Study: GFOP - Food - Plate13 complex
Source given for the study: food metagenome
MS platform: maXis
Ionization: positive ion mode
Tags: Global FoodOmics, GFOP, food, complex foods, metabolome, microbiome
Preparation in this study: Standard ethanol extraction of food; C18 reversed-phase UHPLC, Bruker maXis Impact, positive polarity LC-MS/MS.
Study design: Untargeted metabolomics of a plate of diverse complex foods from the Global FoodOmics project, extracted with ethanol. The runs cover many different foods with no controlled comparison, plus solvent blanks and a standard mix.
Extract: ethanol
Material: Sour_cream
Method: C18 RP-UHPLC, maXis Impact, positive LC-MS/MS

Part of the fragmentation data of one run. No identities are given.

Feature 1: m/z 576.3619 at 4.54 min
# mz, Abundance
86.098, 34
155.084, 23
183.153, 33
211.148, 17
231.175, 38
342.210, 36
356.208, 17
390.738, 54
391.239, 25
404.735, 100
405.236, 48
410.260, 19
447.280, 22
461.278, 17

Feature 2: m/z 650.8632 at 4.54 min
# mz, Abundance
155.084, 9
173.132, 18
183.153, 8
201.127, 36
213.091, 11
230.118, 100
231.121, 11
245.133, 6
252.139, 8
300.198, 26
337.230, 27
365.226, 23
594.337, 15
609.351, 11

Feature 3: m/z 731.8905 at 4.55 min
# mz, Abundance
70.067, 13
183.156, 9
187.111, 14
213.092, 12
230.117, 100
231.121, 17
233.134, 8
337.233, 17
365.227, 19
399.214, 9
408.220, 11
609.353, 9
673.802, 17
674.300, 9

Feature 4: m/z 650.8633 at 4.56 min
# mz, Abundance
155.084, 12
173.132, 23
183.153, 12
201.127, 39
213.091, 12
230.118, 100
231.121, 11
245.133, 9
252.139, 10
300.198, 25
337.230, 32
365.226, 22
594.337, 12
609.352, 9

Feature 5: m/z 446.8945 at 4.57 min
# mz, Abundance
86.098, 19
136.078, 39
173.131, 73
272.138, 14
310.156, 16
336.154, 13
345.674, 12
391.690, 17
393.192, 13
394.203, 31
394.704, 23
441.224, 100
441.728, 55
442.229, 13

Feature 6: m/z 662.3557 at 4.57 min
# mz, Abundance
136.078, 17
173.131, 68
201.127, 100
202.131, 11
213.090, 9
217.138, 13
230.118, 92
231.121, 12
300.197, 44
337.231, 15
365.226, 14
430.725, 11
594.338, 10
616.320, 17

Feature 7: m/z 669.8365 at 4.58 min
# mz, Abundance
173.132, 21
201.128, 17
541.284, 94
541.787, 54
542.288, 26
612.820, 24
622.036, 22
625.330, 93
625.831, 76
626.337, 31
661.323, 74
661.826, 60
662.329, 31
669.835, 100

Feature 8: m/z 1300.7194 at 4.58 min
# mz, Abundance
230.118, 9
300.198, 10
337.231, 11
365.227, 24
463.265, 7
594.337, 100
595.340, 32
609.351, 14
838.461, 29
839.464, 13
1001.529, 7
1071.609, 10
1072.614, 7
1300.719, 78

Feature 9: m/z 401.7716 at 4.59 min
# mz, Abundance
70.067, 13
110.073, 33
166.065, 35
178.138, 14
183.154, 10
223.159, 37
229.159, 35
234.129, 33
251.156, 100
252.157, 11
261.141, 13
279.152, 10
364.242, 35
376.205, 23

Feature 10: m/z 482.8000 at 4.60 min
# mz, Abundance
70.066, 17
110.073, 15
194.123, 13
229.159, 100
230.144, 28
234.129, 35
251.155, 14
301.171, 18
331.184, 22
341.166, 14
349.195, 31
359.176, 24
377.193, 36
472.266, 15

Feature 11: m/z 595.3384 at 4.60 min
# mz, Abundance
101.073, 25
129.105, 19
130.067, 65
159.095, 100
231.175, 23
242.155, 23
263.140, 18
298.127, 20
315.152, 20
322.187, 17
340.199, 19
350.179, 27
463.263, 24
561.312, 17

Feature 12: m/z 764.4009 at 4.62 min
# mz, Abundance
86.099, 24
101.073, 27
120.083, 100
233.170, 24
245.191, 68
261.165, 24
347.180, 25
410.204, 27
425.210, 44
425.711, 24
443.220, 24
460.729, 35
461.230, 21
559.767, 28

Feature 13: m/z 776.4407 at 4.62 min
# mz, Abundance
197.132, 9
230.119, 21
245.119, 100
246.122, 13
296.203, 17
331.169, 16
342.188, 10
395.275, 9
455.277, 13
583.337, 38
584.340, 12
626.364, 11
707.423, 11
725.436, 23

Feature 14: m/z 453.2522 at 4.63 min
# mz, Abundance
70.065, 12
72.084, 12
120.084, 100
121.086, 11
143.120, 21
166.090, 57
171.115, 16
199.111, 31
217.139, 67
227.107, 57
245.135, 43
246.140, 12
268.171, 11
326.179, 13

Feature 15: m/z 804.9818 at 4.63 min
# mz, Abundance
159.095, 100
242.157, 29
298.125, 35
315.152, 75
355.710, 35
412.252, 52
468.796, 35
532.826, 31
625.868, 35
689.899, 52
690.399, 41
710.412, 46
739.433, 51
739.935, 41

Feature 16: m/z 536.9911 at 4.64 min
# mz, Abundance
86.099, 24
101.073, 21
130.067, 47
132.103, 18
159.096, 100
160.097, 17
229.159, 21
242.157, 33
270.130, 18
315.152, 15
326.214, 16
340.171, 18
355.709, 27
412.250, 15

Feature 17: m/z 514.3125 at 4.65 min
# mz, Abundance
86.099, 34
101.073, 24
130.068, 66
159.095, 100
196.149, 37
197.133, 43
214.160, 87
224.145, 25
242.155, 74
298.126, 22
315.154, 21
355.243, 34
465.293, 22
483.305, 23

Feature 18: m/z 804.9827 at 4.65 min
# mz, Abundance
159.095, 100
231.176, 25
298.125, 28
315.153, 53
355.710, 27
412.252, 50
468.795, 26
532.829, 25
533.327, 27
689.899, 38
690.399, 31
710.411, 49
739.426, 31
739.937, 36

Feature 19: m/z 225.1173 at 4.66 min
# mz, Abundance
91.056, 11
105.072, 16
107.088, 49
119.088, 100
120.092, 8
121.103, 6
131.090, 6
133.104, 59
134.107, 6
143.089, 5
145.103, 5
161.101, 6
163.077, 5
163.115, 10

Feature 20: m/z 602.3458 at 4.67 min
# mz, Abundance
86.098, 25
101.073, 21
120.083, 100
233.170, 16
245.192, 32
272.142, 15
293.170, 31
307.167, 16
371.199, 58
371.699, 22
403.186, 50
406.718, 43
407.219, 20
585.332, 24

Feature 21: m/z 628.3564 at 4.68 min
# mz, Abundance
150.062, 49
171.154, 39
199.113, 26
199.149, 17
227.108, 47
245.134, 16
249.133, 24
292.173, 16
342.190, 30
455.276, 37
472.305, 20
475.234, 21
583.338, 100
584.342, 37

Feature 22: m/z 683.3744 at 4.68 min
# mz, Abundance
86.098, 28
120.083, 60
130.053, 35
147.080, 100
183.154, 22
211.150, 29
234.129, 17
245.191, 28
260.167, 51
359.181, 28
442.255, 20
470.309, 25
472.267, 41
478.741, 17

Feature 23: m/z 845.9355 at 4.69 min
# mz, Abundance
86.098, 33
120.084, 100
295.173, 99
425.210, 51
443.221, 29
460.730, 49
461.230, 30
478.740, 32
524.248, 24
550.763, 28
559.770, 48
560.270, 32
633.304, 27
689.847, 24

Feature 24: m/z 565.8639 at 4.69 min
# mz, Abundance
86.099, 19
120.083, 25
136.080, 25
183.153, 28
185.168, 18
211.148, 45
216.104, 32
217.088, 35
223.162, 20
234.126, 25
251.156, 100
364.244, 65
365.245, 17
376.209, 19

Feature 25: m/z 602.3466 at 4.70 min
# mz, Abundance
86.099, 37
101.073, 23
120.084, 100
130.053, 39
147.080, 69
183.153, 23
211.150, 26
245.192, 28
260.167, 31
293.170, 29
371.199, 41
403.187, 53
406.718, 28
585.333, 24

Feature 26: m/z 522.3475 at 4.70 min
# mz, Abundance
130.053, 58
147.080, 78
166.065, 23
183.153, 33
211.149, 41
223.161, 21
234.130, 19
251.156, 100
252.159, 15
260.167, 21
324.236, 13
364.244, 73
365.247, 21
376.207, 29

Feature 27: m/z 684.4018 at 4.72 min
# mz, Abundance
86.099, 42
120.084, 86
136.079, 21
182.085, 34
293.170, 26
295.173, 56
371.199, 97
371.700, 49
403.186, 29
406.719, 100
407.220, 45
480.255, 49
480.754, 27
613.328, 44

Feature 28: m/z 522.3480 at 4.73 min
# mz, Abundance
86.099, 15
130.053, 56
147.080, 68
166.065, 20
183.154, 32
211.149, 43
223.161, 20
234.130, 20
251.157, 100
252.160, 14
260.167, 20
364.244, 70
365.247, 17
376.208, 27

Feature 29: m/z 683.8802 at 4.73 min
# mz, Abundance
86.099, 41
120.084, 88
136.079, 23
182.086, 33
293.172, 24
295.173, 56
371.200, 100
371.701, 41
403.187, 30
406.719, 94
407.220, 42
480.255, 44
480.756, 25
613.329, 54

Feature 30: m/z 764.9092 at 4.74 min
# mz, Abundance
86.098, 30
120.084, 60
173.132, 17
201.128, 28
229.160, 45
295.173, 43
300.199, 22
326.216, 100
327.219, 17
443.222, 30
452.228, 17
469.737, 23
478.742, 27
487.747, 24

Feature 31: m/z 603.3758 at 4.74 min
# mz, Abundance
86.099, 20
130.053, 50
147.080, 100
183.153, 30
211.150, 31
234.130, 32
251.156, 21
260.167, 58
349.197, 16
359.181, 30
377.194, 24
442.257, 22
472.268, 25
490.278, 20

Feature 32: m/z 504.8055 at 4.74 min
# mz, Abundance
86.098, 16
101.072, 11
132.106, 13
136.078, 100
137.082, 12
183.153, 45
211.147, 27
247.117, 10
249.166, 26
264.143, 12
277.161, 11
339.211, 58
340.216, 10
502.277, 19

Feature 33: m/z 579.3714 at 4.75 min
# mz, Abundance
86.098, 14
110.074, 29
130.053, 51
147.080, 90
183.154, 20
211.150, 27
251.158, 19
260.167, 32
347.192, 28
365.203, 100
366.206, 21
393.249, 15
478.291, 57
479.293, 14

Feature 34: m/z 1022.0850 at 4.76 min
# mz, Abundance
231.177, 42
336.129, 41
348.128, 44
366.139, 59
441.319, 48
730.973, 31
898.534, 62
899.035, 56
899.535, 35
913.538, 94
914.039, 100
914.541, 56
1013.079, 36
1022.085, 59

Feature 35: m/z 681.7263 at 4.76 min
# mz, Abundance
86.099, 54
120.084, 100
136.079, 29
182.086, 35
293.170, 24
295.173, 50
307.169, 20
371.199, 95
371.701, 35
403.187, 31
406.719, 100
407.221, 35
480.254, 32
613.330, 55

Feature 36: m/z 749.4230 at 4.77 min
# mz, Abundance
70.067, 3
120.083, 5
217.139, 5
230.119, 10
245.120, 100
246.122, 11
295.172, 3
392.193, 4
471.241, 4
487.291, 3
489.246, 7
496.297, 3
560.285, 3
722.914, 5

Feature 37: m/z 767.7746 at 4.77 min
# mz, Abundance
136.079, 6
173.133, 17
201.128, 26
217.142, 5
226.124, 8
229.162, 52
230.165, 7
245.135, 6
292.134, 6
300.199, 26
301.200, 6
326.217, 100
327.220, 17
340.171, 15

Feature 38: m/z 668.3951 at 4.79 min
# mz, Abundance
70.068, 4
217.140, 4
227.109, 2
245.120, 100
246.123, 12
325.222, 2
366.261, 3
374.757, 2
383.288, 4
392.193, 3
472.804, 3
489.248, 4

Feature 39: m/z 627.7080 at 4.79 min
# mz, Abundance
70.068, 45
86.100, 61
118.090, 26
169.139, 56
183.156, 41
197.134, 45
231.177, 100
308.132, 58
331.103, 37
336.126, 33
338.144, 51
348.130, 37
366.138, 39
384.152, 65

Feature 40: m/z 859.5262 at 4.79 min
# mz, Abundance
169.138, 33
197.134, 26
230.120, 37
231.177, 21
258.116, 48
437.217, 24
441.320, 26
615.889, 27
730.973, 41
731.475, 37
850.522, 34
851.023, 36
851.523, 23
859.528, 100

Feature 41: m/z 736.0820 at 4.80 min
# mz, Abundance
86.099, 58
183.154, 24
211.150, 25
231.176, 100
245.121, 26
276.107, 23
342.154, 23
370.149, 34
382.152, 20
400.163, 31
499.198, 46
511.194, 22
529.209, 57
711.417, 22

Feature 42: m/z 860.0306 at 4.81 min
# mz, Abundance
169.139, 51
197.134, 38
230.121, 54
231.177, 29
240.106, 26
258.116, 67
437.218, 30
441.321, 30
615.891, 34
730.974, 47
731.476, 38
850.523, 40
851.025, 38
860.030, 100

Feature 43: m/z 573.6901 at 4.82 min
# mz, Abundance
70.068, 29
86.099, 58
167.087, 25
169.139, 100
183.155, 23
195.083, 24
197.134, 51
212.108, 49
213.094, 33
230.120, 77
231.178, 46
240.106, 43
258.115, 51
338.146, 29

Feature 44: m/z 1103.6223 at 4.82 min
# mz, Abundance
370.150, 23
400.163, 31
441.321, 36
499.196, 35
529.209, 47
980.071, 34
980.568, 45
981.074, 24
995.075, 90
995.578, 100
996.077, 63
996.578, 33
1094.613, 26
1103.623, 20

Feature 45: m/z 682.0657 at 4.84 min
# mz, Abundance
86.100, 62
183.154, 46
231.178, 100
280.127, 48
289.129, 28
292.139, 28
342.156, 34
370.151, 49
372.167, 26
382.152, 34
400.163, 44
499.198, 53
529.209, 62
547.222, 28

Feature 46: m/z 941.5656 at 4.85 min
# mz, Abundance
136.080, 27
181.103, 18
231.177, 12
292.139, 56
421.185, 49
441.322, 21
730.400, 17
730.976, 18
731.477, 15
825.979, 16
826.480, 14
882.524, 12
883.024, 14
941.565, 100

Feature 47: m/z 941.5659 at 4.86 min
# mz, Abundance
136.080, 36
181.103, 22
231.178, 14
292.139, 69
421.186, 55
422.189, 13
441.322, 23
730.401, 18
730.976, 19
731.476, 16
825.980, 17
826.481, 15
882.523, 13
941.566, 100

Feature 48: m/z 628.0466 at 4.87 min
# mz, Abundance
70.068, 11
86.099, 29
136.080, 100
137.082, 11
169.139, 27
181.103, 52
183.155, 16
197.136, 19
231.178, 41
258.116, 15
275.111, 15
292.139, 78
293.142, 17
421.186, 36

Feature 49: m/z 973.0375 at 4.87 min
# mz, Abundance
227.110, 39
326.182, 38
395.279, 12
439.197, 13
455.280, 14
475.237, 100
476.240, 25
583.343, 68
584.345, 22
734.396, 12
833.468, 21
869.489, 28
870.493, 11
887.500, 16

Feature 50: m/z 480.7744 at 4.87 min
# mz, Abundance
86.100, 8
119.051, 10
136.080, 100
137.082, 10
147.050, 9
169.140, 10
181.103, 24
275.106, 7
292.136, 14
338.149, 8
421.185, 11
429.236, 12
457.748, 16
458.242, 7

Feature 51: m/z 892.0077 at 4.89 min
# mz, Abundance
227.110, 58
230.121, 35
296.206, 35
326.181, 39
331.172, 35
395.278, 24
455.280, 22
475.237, 81
583.342, 79
584.345, 27
626.371, 37
707.431, 40
725.442, 100
726.445, 41

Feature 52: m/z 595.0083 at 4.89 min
# mz, Abundance
150.063, 74
197.134, 66
199.114, 60
227.109, 62
230.121, 89
245.137, 42
249.134, 33
296.206, 61
298.186, 33
331.172, 45
342.193, 43
455.280, 52
583.343, 100
584.346, 39

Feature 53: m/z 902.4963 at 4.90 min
# mz, Abundance
227.110, 37
230.121, 81
244.137, 33
296.206, 38
326.181, 26
331.172, 51
341.193, 100
475.237, 61
583.343, 39
626.370, 29
707.430, 29
725.442, 69
726.445, 30
902.499, 32

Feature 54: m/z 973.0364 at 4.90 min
# mz, Abundance
227.110, 49
296.206, 13
326.182, 40
342.192, 14
395.278, 14
455.279, 16
475.237, 100
476.237, 22
583.343, 76
584.345, 21
833.469, 19
869.490, 24
870.497, 12
887.500, 15

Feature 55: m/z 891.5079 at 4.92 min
# mz, Abundance
227.110, 78
230.121, 51
244.137, 37
296.207, 48
326.183, 48
331.172, 41
341.193, 94
342.195, 34
475.238, 89
583.344, 86
626.371, 38
707.430, 39
725.442, 100
726.447, 44

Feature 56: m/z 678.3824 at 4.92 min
# mz, Abundance
120.083, 18
166.091, 18
199.114, 39
217.140, 12
227.110, 100
265.163, 25
326.182, 32
341.192, 15
359.717, 17
491.267, 30
550.333, 17
593.373, 14
621.371, 62
622.375, 26

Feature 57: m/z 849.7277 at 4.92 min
# mz, Abundance
110.075, 7
120.084, 11
147.081, 7
244.137, 43
245.139, 8
251.158, 7
296.170, 7
341.193, 100
342.196, 19
365.206, 34
366.208, 7
395.242, 7
478.294, 20
526.288, 6

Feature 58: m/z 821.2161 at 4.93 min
# mz, Abundance
120.085, 14
147.081, 8
166.066, 9
223.163, 9
234.131, 9
244.137, 46
245.140, 7
251.159, 54
252.162, 9
341.193, 100
342.196, 19
364.246, 43
365.249, 8
395.242, 9

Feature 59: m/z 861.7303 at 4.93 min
# mz, Abundance
120.085, 10
147.081, 6
234.130, 7
244.137, 42
245.139, 7
251.158, 5
296.170, 7
341.193, 100
342.196, 19
359.184, 5
377.195, 6
395.241, 7
442.260, 6
526.287, 6

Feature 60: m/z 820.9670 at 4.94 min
# mz, Abundance
120.084, 15
147.081, 9
166.066, 9
223.163, 10
234.131, 9
244.138, 51
245.139, 9
251.159, 53
252.161, 8
341.194, 100
342.197, 21
364.246, 43
365.249, 9
395.242, 8

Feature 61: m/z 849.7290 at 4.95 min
# mz, Abundance
120.085, 12
147.081, 7
244.138, 46
245.139, 8
251.158, 6
278.159, 7
296.171, 6
341.194, 100
342.196, 19
365.206, 35
366.208, 7
395.243, 8
478.293, 18
526.288, 6

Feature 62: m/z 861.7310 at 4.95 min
# mz, Abundance
120.084, 12
147.081, 7
234.132, 8
244.137, 38
245.138, 8
251.159, 7
341.193, 100
342.197, 18
359.185, 6
377.197, 6
395.243, 7
442.260, 6
472.270, 5
526.291, 6

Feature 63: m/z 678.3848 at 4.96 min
# mz, Abundance
110.075, 25
120.084, 36
183.158, 23
199.114, 21
211.152, 26
227.111, 38
244.138, 61
245.137, 27
251.161, 20
341.194, 100
342.198, 20
365.206, 70
478.292, 33
621.370, 30

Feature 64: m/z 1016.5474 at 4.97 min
# mz, Abundance
120.084, 6
147.080, 2
244.137, 24
245.138, 4
278.158, 3
296.172, 3
341.194, 100
342.197, 19
343.201, 3
395.243, 6
441.322, 3
488.267, 6
526.290, 4
673.361, 3

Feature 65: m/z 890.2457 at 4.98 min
# mz, Abundance
120.085, 10
147.081, 6
173.135, 8
227.110, 5
244.138, 43
245.137, 9
296.171, 6
314.182, 9
326.181, 6
341.194, 100
342.196, 21
367.245, 6
395.245, 7
526.292, 8

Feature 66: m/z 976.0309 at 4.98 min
# mz, Abundance
120.085, 6
147.081, 3
244.138, 30
245.139, 4
278.159, 3
296.170, 4
341.194, 100
342.196, 20
343.200, 3
367.249, 3
395.243, 6
488.267, 5
526.290, 4
673.363, 3

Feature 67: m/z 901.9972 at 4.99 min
# mz, Abundance
120.085, 14
234.130, 9
244.138, 40
245.139, 9
251.158, 15
296.172, 7
341.194, 100
342.196, 18
364.249, 18
392.212, 7
395.245, 10
442.262, 7
526.286, 7
902.004, 10

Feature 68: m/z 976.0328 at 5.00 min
# mz, Abundance
120.085, 7
147.080, 3
244.138, 28
245.140, 6
278.161, 4
296.172, 3
341.195, 100
342.198, 19
343.197, 3
367.248, 2
395.244, 5
488.268, 6
526.286, 4
673.364, 4

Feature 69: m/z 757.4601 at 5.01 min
# mz, Abundance
70.068, 41
86.100, 70
183.155, 44
187.114, 100
211.152, 43
230.148, 47
231.178, 85
244.137, 53
305.197, 33
307.215, 42
317.195, 36
335.211, 48
341.194, 97
755.381, 29

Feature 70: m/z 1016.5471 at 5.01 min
# mz, Abundance
120.085, 5
147.081, 3
244.137, 25
245.140, 4
296.171, 2
341.195, 100
342.196, 20
367.249, 2
395.245, 4
475.241, 3
488.268, 6
526.288, 6
583.346, 3
673.364, 3

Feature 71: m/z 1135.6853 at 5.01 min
# mz, Abundance
244.138, 21
307.214, 30
317.196, 24
335.210, 28
341.194, 100
342.195, 35
365.204, 23
441.325, 34
478.296, 26
498.281, 21
626.338, 21
755.389, 42
1108.167, 25
1108.670, 35

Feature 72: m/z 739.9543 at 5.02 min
# mz, Abundance
159.099, 24
188.080, 62
205.108, 73
211.154, 36
234.136, 25
242.161, 28
292.144, 100
359.190, 27
377.203, 23
402.197, 28
420.209, 24
442.270, 25
472.280, 39
682.428, 30

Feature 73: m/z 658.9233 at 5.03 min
# mz, Abundance
159.100, 21
183.158, 30
188.080, 64
205.107, 63
211.155, 49
223.167, 21
251.163, 100
292.144, 71
324.247, 25
336.232, 20
364.253, 94
365.257, 22
376.218, 22
574.401, 55

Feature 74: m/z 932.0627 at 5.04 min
# mz, Abundance
120.087, 8
147.084, 4
244.142, 32
245.143, 5
278.164, 5
296.175, 5
341.200, 100
342.202, 16
395.250, 7
458.214, 4
488.275, 4
526.297, 7
708.368, 7
821.458, 6

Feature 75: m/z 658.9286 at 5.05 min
# mz, Abundance
159.100, 22
183.160, 28
188.081, 71
205.109, 63
211.156, 45
251.165, 100
292.146, 67
324.248, 23
364.256, 92
365.259, 21
376.220, 28
421.305, 22
574.405, 54
575.409, 20

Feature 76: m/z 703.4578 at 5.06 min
# mz, Abundance
86.101, 61
136.084, 100
169.143, 23
181.108, 34
183.161, 32
199.192, 64
227.189, 74
231.183, 83
258.123, 33
292.148, 71
390.262, 29
421.198, 45
518.326, 24
647.380, 47

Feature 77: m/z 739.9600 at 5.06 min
# mz, Abundance
183.160, 27
188.082, 62
205.109, 70
211.156, 33
234.138, 23
292.147, 100
324.247, 23
359.193, 25
402.202, 31
420.214, 29
442.270, 26
472.282, 34
490.294, 28
682.432, 25

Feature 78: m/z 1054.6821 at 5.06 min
# mz, Abundance
136.083, 22
199.193, 19
227.189, 34
258.124, 17
292.147, 37
390.261, 19
421.197, 34
441.334, 30
518.329, 26
534.286, 17
647.378, 59
648.381, 23
956.600, 15
1054.682, 100

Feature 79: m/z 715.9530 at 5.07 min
# mz, Abundance
110.078, 18
188.082, 51
205.109, 51
211.156, 26
292.146, 65
347.204, 19
365.214, 100
366.218, 21
393.260, 43
402.202, 21
478.306, 72
479.309, 21
688.454, 55
689.457, 22

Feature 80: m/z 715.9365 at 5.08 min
# mz, Abundance
110.075, 22
159.097, 26
188.077, 57
205.105, 52
211.151, 28
242.158, 20
292.139, 69
365.206, 100
366.208, 22
393.251, 36
402.193, 22
478.295, 75
688.437, 54
689.442, 22

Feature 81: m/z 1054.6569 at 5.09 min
# mz, Abundance
136.079, 59
199.188, 28
227.182, 46
258.119, 29
292.140, 68
326.180, 36
340.175, 32
341.194, 80
421.185, 47
441.324, 59
518.317, 37
647.359, 73
648.368, 34
1054.660, 100

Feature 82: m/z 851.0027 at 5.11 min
# mz, Abundance
86.098, 15
169.136, 57
183.152, 26
211.148, 30
231.174, 57
324.234, 16
338.140, 58
409.215, 58
410.218, 15
437.211, 100
438.214, 26
441.314, 39
550.296, 37
607.319, 19

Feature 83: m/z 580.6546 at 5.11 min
# mz, Abundance
70.067, 40
86.098, 50
118.088, 23
169.136, 100
195.079, 26
213.090, 21
231.173, 29
424.221, 48
478.244, 30
478.741, 22
499.259, 27
500.294, 30
500.962, 21
514.283, 33

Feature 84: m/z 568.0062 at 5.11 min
# mz, Abundance
70.067, 22
86.097, 27
169.136, 100
183.152, 16
197.132, 20
231.175, 17
241.085, 16
338.139, 41
388.749, 15
409.215, 26
437.210, 38
496.816, 19
510.815, 22
511.314, 15

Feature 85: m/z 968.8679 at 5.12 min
# mz, Abundance
227.105, 44
296.202, 29
326.177, 38
340.166, 30
341.186, 38
342.186, 31
453.252, 28
455.273, 32
475.230, 100
476.232, 28
583.332, 93
584.333, 32
638.360, 36
761.393, 24

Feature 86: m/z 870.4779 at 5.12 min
# mz, Abundance
147.080, 3
197.132, 3
244.135, 8
263.139, 3
341.186, 8
342.188, 3
409.213, 3
638.359, 3
820.938, 3
861.467, 7
861.965, 3
862.979, 6
863.479, 3
870.478, 100

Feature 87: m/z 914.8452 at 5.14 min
# mz, Abundance
227.105, 68
249.129, 25
326.174, 49
340.164, 42
342.185, 25
453.250, 51
455.269, 36
475.227, 100
476.230, 27
583.330, 93
584.334, 34
638.355, 32
653.368, 87
654.370, 32

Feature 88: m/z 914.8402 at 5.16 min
# mz, Abundance
227.104, 75
326.172, 46
340.163, 44
342.183, 28
453.248, 58
455.267, 37
475.224, 98
476.228, 25
583.326, 100
584.330, 36
635.353, 26
638.352, 36
653.364, 80
654.369, 29

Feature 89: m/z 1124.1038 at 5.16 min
# mz, Abundance
227.103, 53
249.128, 19
296.198, 24
326.172, 43
342.183, 18
455.266, 29
475.224, 97
476.226, 24
583.326, 100
584.328, 32
638.354, 38
728.398, 17
1057.542, 42
1058.546, 23

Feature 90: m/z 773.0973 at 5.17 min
# mz, Abundance
199.109, 23
200.139, 84
227.103, 63
228.134, 27
245.128, 23
249.128, 32
326.173, 29
342.185, 26
455.269, 28
475.225, 24
583.325, 100
584.332, 39
620.343, 26
638.352, 40

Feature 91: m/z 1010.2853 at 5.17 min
# mz, Abundance
120.080, 22
187.109, 15
323.173, 43
341.182, 15
392.195, 54
393.199, 14
395.229, 17
410.206, 38
491.263, 30
526.275, 17
640.369, 100
641.372, 30
708.332, 13
821.424, 14
